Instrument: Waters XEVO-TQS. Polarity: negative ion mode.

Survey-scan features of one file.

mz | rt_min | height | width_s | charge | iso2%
226.862 | 9.24 | 7.8e6 | 18 | - | -
248.378 | 9.24 | 7.8e6 | 10 | - | -
222.123 | 9.24 | 7.7e6 | 14 | - | -
249.786 | 9.24 | 7.6e6 | 12 | - | -
226.734 | 9.24 | 7.6e6 | 14 | - | -
249.658 | 9.24 | 7.3e6 | 6 | - | -
244.792 | 9.24 | 7.1e6 | 14 | - | -
244.664 | 9.24 | 7.0e6 | 12 | - | -
225.581 | 9.24 | 6.9e6 | 16 | - | -
226.221 | 9.24 | 6.9e6 | 12 | - | -
245.048 | 9.24 | 6.6e6 | 10 | - | -
244.600 | 9.24 | 6.0e6 | 16 | - | -
247.161 | 9.28 | 8.1e6 | 10 | - | -
226.542 | 9.28 | 6.9e6 | 18 | - | -
227.182 | 9.28 | 6.6e6 | 14 | - | -
133.301 | 9.31 | 1.2e7 | 12 | - | -
137.144 | 9.31 | 1.2e7 | 18 | - | -
137.208 | 9.31 | 1.1e7 | 12 | - | -
133.365 | 9.31 | 8.3e6 | 6 | - | -
226.926 | 9.31 | 8.1e6 | 29 | - | -
226.606 | 9.31 | 8.0e6 | 18 | - | -
226.990 | 9.31 | 6.4e6 | 10 | - | -
227.310 | 9.31 | 4.5e6 | 6 | - | -
136.696 | 9.35 | 1.2e7 | 35 | - | -
134.326 | 9.35 | 1.1e7 | 27 | - | -
135.351 | 9.35 | 8.2e6 | 12 | - | -
137.272 | 9.35 | 7.6e6 | 12 | - | -
231.024 | 9.35 | 7.5e6 | 16 | - | -
230.896 | 9.35 | 6.7e6 | 18 | - | -
132.277 | 9.35 | 5.9e6 | 10 | - | -
231.216 | 9.35 | 5.2e6 | 10 | - | -
233.329 | 9.35 | 4.7e6 | 10 | - | -
237.107 | 9.35 | 4.3e6 | 8 | - | -
137.336 | 9.35 | 4.1e6 | 10 | - | -
278.858 | 9.35 | 2.9e6 | 14 | - | -
234.930 | 9.38 | 1.2e7 | 12 | - | -
234.610 | 9.38 | 1.1e7 | 16 | - | -
234.738 | 9.38 | 1.1e7 | 18 | - | -
234.674 | 9.38 | 1.1e7 | 31 | - | -
233.137 | 9.38 | 1.1e7 | 14 | - | -
235.058 | 9.38 | 1.1e7 | 14 | - | -
234.866 | 9.38 | 9.9e6 | 37 | - | -
234.354 | 9.38 | 9.9e6 | 14 | - | -
234.482 | 9.38 | 9.7e6 | 20 | - | -
232.369 | 9.38 | 9.3e6 | 20 | - | -
235.122 | 9.38 | 8.8e6 | 18 | - | -
233.265 | 9.38 | 8.3e6 | 10 | - | -
233.201 | 9.38 | 8.3e6 | 16 | - | -
235.186 | 9.38 | 8.1e6 | 10 | - | -
230.576 | 9.38 | 8.0e6 | 12 | - | -
230.512 | 9.38 | 7.6e6 | 14 | - | -
230.768 | 9.38 | 7.5e6 | 16 | - | -
230.448 | 9.38 | 7.4e6 | 14 | - | -
230.832 | 9.38 | 6.3e6 | 20 | - | -
231.088 | 9.38 | 5.6e6 | 12 | - | -
231.152 | 9.38 | 5.2e6 | 14 | - | -
235.314 | 9.38 | 3.4e6 | 10 | - | -
257.855 | 9.38 | 3.4e6 | 8 | - | -
253.757 | 9.38 | 3.3e6 | 8 | - | -
253.885 | 9.38 | 3.2e6 | 8 | - | -
253.692 | 9.38 | 2.9e6 | 8 | - | -
253.436 | 9.38 | 2.8e6 | 10 | - | -
253.564 | 9.38 | 2.8e6 | 12 | - | -
279.050 | 9.38 | 2.7e6 | 12 | - | -
234.546 | 9.41 | 1.1e7 | 16 | - | -
234.994 | 9.41 | 1.0e7 | 14 | - | -
232.305 | 9.41 | 9.2e6 | 14 | - | -
234.418 | 9.41 | 8.4e6 | 18 | - | -
230.704 | 9.41 | 8.1e6 | 12 | - | -
230.640 | 9.41 | 6.6e6 | 18 | - | -
234.290 | 9.41 | 6.0e6 | 18 | - | -
236.723 | 9.41 | 5.9e6 | 10 | - | -
235.250 | 9.41 | 5.9e6 | 10 | - | -
236.851 | 9.41 | 5.3e6 | 10 | - | -
236.659 | 9.41 | 5.2e6 | 14 | - | -
236.403 | 9.41 | 4.9e6 | 10 | - | -
236.595 | 9.41 | 4.8e6 | 12 | - | -
236.915 | 9.41 | 4.7e6 | 14 | - | -
230.384 | 9.41 | 4.5e6 | 16 | - | -
257.919 | 9.41 | 3.6e6 | 14 | - | -
253.372 | 9.41 | 2.7e6 | 12 | - | -
257.406 | 9.41 | 2.7e6 | 8 | - | -
230.960 | 9.45 | 7.2e6 | 14 | - | -
232.241 | 9.45 | 6.7e6 | 16 | - | -
230.256 | 9.45 | 4.9e6 | 12 | - | -
230.320 | 9.45 | 4.6e6 | 18 | - | -
236.787 | 9.45 | 3.8e6 | 12 | - | -
236.339 | 9.45 | 2.4e6 | 12 | - | -
189.528 | 9.45 | 1.7e6 | 16 | - | -
188.824 | 9.48 | 4.0e6 | 18 | - | -
219.177 | 9.48 | 2.7e6 | 18 | - | -
218.857 | 9.48 | 2.6e6 | 14 | - | -
174.607 | 9.48 | 2.4e6 | 20 | - | -
174.735 | 9.48 | 2.4e6 | 22 | - | -
218.729 | 9.48 | 1.8e6 | 20 | - | -
202.656 | 9.52 | 6.1e6 | 16 | - | -
188.760 | 9.52 | 5.9e6 | 12 | - | -
188.632 | 9.52 | 4.5e6 | 18 | - | -
189.016 | 9.52 | 4.0e6 | 18 | - | -
189.080 | 9.52 | 3.8e6 | 20 | - | -
